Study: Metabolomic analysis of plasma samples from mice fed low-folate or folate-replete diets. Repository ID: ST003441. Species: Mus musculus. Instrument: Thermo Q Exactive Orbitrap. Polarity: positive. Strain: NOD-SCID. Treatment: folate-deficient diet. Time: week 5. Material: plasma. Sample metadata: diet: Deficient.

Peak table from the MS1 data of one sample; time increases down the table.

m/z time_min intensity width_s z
137.071 4.19 6.4e4 19 -
84.508 4.21 2.1e5 19 -
91.971 4.21 1.2e5 12 -
258.108 4.21 1.0e5 17 -
84.620 4.21 1.0e5 18 -
126.091 4.21 9.9e4 64 -
225.095 4.21 8.8e4 24 -
92.639 4.21 6.0e4 12 -
92.045 4.23 1.1e5 31 -
172.072 4.23 8.6e4 16 -
212.112 4.23 8.2e4 19 -
280.162 4.23 7.3e4 56 -
243.134 4.25 1.0e5 61 -
200.165 4.25 7.6e4 19 -
151.112 4.25 7.0e4 40 -
212.897 4.25 7.0e4 20 -
192.131 4.25 6.7e4 21 -
172.097 4.27 4.1e5 33 -
112.051 4.27 2.5e5 18 -
197.129 4.27 1.1e5 32 -
151.087 4.27 1.0e5 133 -
849.770 4.27 8.0e4 19 -
840.732 4.27 7.7e4 20 -
215.103 4.27 7.5e4 24 -
180.077 4.27 6.7e4 10 -
159.113 4.27 6.4e4 25 -
228.123 4.29 8.6e4 26 -
74.068 4.29 7.0e4 33 -
838.556 4.29 6.6e4 10 -
227.103 4.31 1.1e5 55 -
234.185 4.31 7.7e4 14 -
153.091 4.31 6.2e4 30 -
100.076 4.33 3.2e5 42 -
90.066 4.33 8.8e4 5 -
903.818 4.33 8.3e4 40 -
830.566 4.33 6.7e4 24 -
157.097 4.33 6.4e4 18 -
366.210 4.35 1.1e5 173 -
195.088 4.35 7.5e4 57 -
225.123 4.35 7.2e4 24 -
119.086 4.35 7.0e4 33 -
126.066 4.37 6.4e5 23 -
271.092 4.37 3.0e5 19 -
212.081 4.37 1.5e5 16 -
102.091 4.37 8.7e4 36 -
228.232 4.37 7.6e4 13 -
149.092 4.37 7.2e4 11 -
103.087 4.39 3.2e5 20 -
188.092 4.39 1.1e5 47 -
192.102 4.39 8.9e4 16 -
154.123 4.39 8.7e4 18 -
90.066 4.39 8.0e4 5 -
92.639 4.39 7.1e4 10 -
115.095 4.39 6.1e4 38 -
192.131 4.41 7.0e4 11 -
168.102 4.41 6.5e4 6 -
176.038 4.43 1.5e5 26 -
243.149 4.43 1.2e5 104 -
212.180 4.43 6.9e4 11 -
120.081 4.43 6.8e4 14 -
87.044 4.43 6.3e4 10 -
193.095 4.43 6.0e4 5 -
136.062 4.45 4.7e5 17 -
164.092 4.45 2.2e5 20 -
91.971 4.45 1.2e5 13 -
167.118 4.45 7.3e4 34 -
117.085 4.47 6.8e5 4 -
176.029 4.47 1.4e5 18 -
132.066 4.49 1.1e5 25 -
186.160 4.49 7.9e4 41 -
203.091 4.51 2.6e5 28 -
219.195 4.51 1.4e5 55 -
199.108 4.51 1.1e5 36 -
138.066 4.51 1.0e5 170 -
805.553 4.51 9.6e4 32 -
165.102 4.51 9.1e4 72 -
98.984 4.51 7.4e4 47 -
167.101 4.51 6.7e4 80 -
139.042 4.53 1.2e5 16 -
238.119 4.53 1.0e5 49 -
401.247 4.53 1.0e5 97 -
84.620 4.53 9.0e4 12 -
242.100 4.55 3.4e5 29 -
115.087 4.55 3.1e5 10 -
202.107 4.55 2.8e5 30 -
91.971 4.55 1.1e5 8 -
176.079 4.55 1.1e5 14 -
90.065 4.55 8.7e4 28 -
812.672 4.55 7.2e4 11 -
666.617 4.55 6.8e4 8 -
217.118 4.57 4.0e5 30 -
257.149 4.57 3.9e5 213 -
210.134 4.57 2.3e5 19 -
899.787 4.57 1.5e5 12 -
169.134 4.57 8.1e4 11 -
195.113 4.57 7.1e4 34 -
117.091 4.59 7.1e5 10 -
131.053 4.59 6.9e5 20 1
198.074 4.59 4.9e5 18 -
186.076 4.59 1.4e5 19 -
